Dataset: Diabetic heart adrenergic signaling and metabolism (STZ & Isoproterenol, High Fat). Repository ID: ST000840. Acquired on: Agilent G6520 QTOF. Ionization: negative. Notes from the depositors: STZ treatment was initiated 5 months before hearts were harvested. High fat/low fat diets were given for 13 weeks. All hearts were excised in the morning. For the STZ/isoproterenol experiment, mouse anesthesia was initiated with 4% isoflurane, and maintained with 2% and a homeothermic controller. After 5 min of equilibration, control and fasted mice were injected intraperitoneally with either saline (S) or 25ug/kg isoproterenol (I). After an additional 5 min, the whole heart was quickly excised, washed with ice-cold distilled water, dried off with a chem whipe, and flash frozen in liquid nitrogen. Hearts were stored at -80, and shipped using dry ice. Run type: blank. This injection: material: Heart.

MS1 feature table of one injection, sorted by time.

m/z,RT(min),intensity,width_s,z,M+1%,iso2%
765.420,10.13,3.9e3,68,-,-,-
853.355,10.13,3.7e3,61,-,-,-
913.310,10.13,3.6e3,54,-,-,-
768.424,10.13,2.6e3,31,-,-,-
880.339,10.13,2.6e3,50,-,-,-
132.913,10.13,2.4e3,63,-,-,-
1057.206,10.13,2.4e3,69,-,-,-
1031.224,10.13,2.0e3,54,-,-,-
110.066,10.13,1.6e3,32,-,-,-
853.483,10.13,1.4e3,34,-,-,-
131.039,10.15,3.5e3,35,-,-,-
855.352,10.15,3.1e3,63,-,-,-
1145.143,10.15,2.5e3,58,-,-,-
939.293,10.15,2.4e3,59,-,-,-
943.288,10.15,2.4e3,56,1,71,48
674.489,10.16,5.0e3,66,-,-,-
969.271,10.16,3.4e3,62,-,-,-
824.378,10.18,4.3e3,56,1,83,-
677.485,10.18,4.0e3,63,-,-,-
1086.186,10.18,4.0e3,66,-,-,-
882.336,10.18,3.9e3,48,-,-,-
883.333,10.18,3.7e3,57,1,83,78
974.261,10.18,3.5e3,65,-,-,-
732.447,10.18,3.4e3,57,1,43,-
651.503,10.18,2.1e3,62,-,-,-
649.505,10.20,3.9e3,64,-,-,-
941.290,10.20,3.3e3,61,1,90,-
856.350,10.21,4.2e3,65,-,-,-
766.422,10.21,3.8e3,54,-,-,-
764.425,10.21,3.4e3,44,-,-,-
619.528,10.21,2.7e3,66,-,-,-
646.513,10.21,2.2e3,41,-,-,-
681.480,10.21,1.4e3,62,-,-,-
1030.222,10.23,6.1e3,68,-,-,-
850.359,10.23,3.9e3,70,1,81,-
793.406,10.23,3.7e3,58,-,-,-
822.383,10.23,3.4e3,50,-,-,-
763.423,10.23,2.7e3,49,-,-,-
742.431,10.23,1.9e3,60,-,-,-
1003.243,10.23,1.7e3,49,-,-,-
915.307,10.23,1.6e3,61,-,-,-
1026.228,10.25,5.5e3,67,-,-,-
392.945,10.25,2.3e3,54,-,-,-
791.425,10.25,2.2e3,68,-,-,-
675.489,10.25,2.1e3,68,-,-,-
828.375,10.25,1.4e3,32,1,56,-
910.314,10.26,5.1e3,62,1,70,-
767.417,10.26,3.2e3,68,-,-,-
1034.214,10.26,2.4e3,63,-,-,-
860.342,10.26,1.4e3,46,-,-,-
972.265,10.28,5.9e3,69,-,-,-
648.510,10.28,3.9e3,44,-,-,-
1000.249,10.28,3.1e3,58,-,-,-
964.279,10.28,1.4e3,62,-,-,-
258.908,10.30,3.5e3,64,-,-,-
647.508,10.30,3.2e3,62,-,-,-
848.367,10.30,1.6e3,73,1,58,-
916.305,10.31,2.5e3,58,-,-,-
966.274,10.33,3.0e3,73,-,-,-
740.435,10.35,3.8e3,67,-,-,-
624.520,10.35,3.3e3,55,-,-,-
621.524,10.35,1.9e3,59,-,-,-
212.829,10.36,5.4e3,59,-,-,-
201.037,10.36,3.6e3,5,-,-,-
614.539,10.36,2.2e3,59,-,-,-
858.347,10.36,2.2e3,66,1,41,-
684.475,10.36,1.9e3,56,-,-,-
388.697,10.38,3.7e3,54,-,-,-
821.382,10.40,2.1e3,49,-,-,-
271.965,10.40,1.5e3,48,-,-,-
556.578,10.41,5.8e3,58,-,-,-
912.311,10.41,5.3e3,67,-,-,-
679.482,10.41,3.4e3,65,-,-,-
590.561,10.41,1.4e3,8,-,-,-
1032.219,10.43,4.0e3,68,1,26,-
682.477,10.43,3.9e3,60,-,-,-
797.521,10.43,2.2e3,75,-,-,-
812.366,10.43,1.8e3,40,-,-,-
976.258,10.43,1.7e3,67,1,45,-
769.415,10.43,1.6e3,47,-,-,-
810.370,10.46,2.0e3,41,-,-,-
1116.163,10.46,1.6e3,25,-,-,-
134.896,10.46,1.6e3,28,-,-,-
236.994,10.46,1.6e3,50,-,-,-
967.274,10.46,1.4e3,24,-,-,-
566.563,10.48,4.7e3,54,-,-,-
274.780,10.48,2.7e3,58,-,-,-
802.386,10.48,2.4e3,60,-,-,-
198.945,10.51,2.2e3,49,-,-,-
374.933,10.51,1.6e3,48,-,-,-
314.969,10.53,1.8e3,54,-,-,-
96.916,10.54,3.9e3,96,-,-,-
854.468,10.54,2.8e3,68,-,-,-
450.648,10.54,1.4e3,37,-,-,-
382.706,10.56,3.0e3,53,-,-,-
852.471,10.56,2.9e3,85,-,-,-
912.423,10.56,2.2e3,26,-,-,-
808.374,10.56,1.5e3,46,-,-,-
918.301,10.56,1.4e3,51,-,-,-
627.351,10.58,1.5e3,9,1,39,-
